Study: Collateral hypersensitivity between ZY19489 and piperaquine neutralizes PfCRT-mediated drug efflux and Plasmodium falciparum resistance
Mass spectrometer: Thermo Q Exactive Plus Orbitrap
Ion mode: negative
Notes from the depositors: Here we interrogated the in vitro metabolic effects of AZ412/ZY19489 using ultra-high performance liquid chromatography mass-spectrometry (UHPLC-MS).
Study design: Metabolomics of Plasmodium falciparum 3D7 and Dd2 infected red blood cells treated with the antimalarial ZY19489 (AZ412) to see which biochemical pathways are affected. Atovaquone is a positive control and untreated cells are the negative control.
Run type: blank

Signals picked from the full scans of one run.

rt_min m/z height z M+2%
1.39 241.093 4.1e6 1 2
1.39 87.045 3.8e6 - -
1.39 182.075 3.3e6 1 1
1.39 227.078 1.5e6 1 2
1.39 363.152 1.1e6 1 2
1.40 371.137 1.6e6 1 2
1.41 87.045 3.0e6 - -
1.48 87.045 3.3e6 - -
1.51 223.083 1.3e6 1 -
1.52 195.088 1.6e6 1 -
1.52 163.061 1.6e6 1 -
1.60 87.045 2.7e6 - -
1.67 157.124 3.8e6 - -
2.10 157.124 3.7e6 - -
2.48 157.124 3.7e6 - -
2.56 157.124 3.8e6 - -
2.65 157.124 3.6e6 - -
2.70 87.045 3.0e6 - -
2.79 157.124 3.4e6 - -
2.81 157.124 3.9e6 - -
2.89 157.124 4.0e6 1 -
2.97 157.124 4.1e6 - -
2.97 87.045 3.6e6 - -
3.25 157.124 3.9e6 - -
3.26 121.030 1.1e6 - -
3.27 87.045 3.0e6 - -
3.46 157.124 3.7e6 - -
3.53 157.124 3.8e6 - -
3.65 87.045 2.8e6 - -
3.76 157.124 3.0e6 - -
3.79 87.045 2.6e6 - -
3.95 157.124 3.5e6 - -
3.97 87.045 2.4e6 - -
3.99 157.124 3.8e6 - -
4.00 87.045 3.4e6 - -
4.04 87.045 2.7e6 - -
4.21 157.124 3.5e6 - -
4.53 157.124 2.9e6 - -
4.60 87.045 2.9e6 - -
4.74 87.045 2.7e6 - -
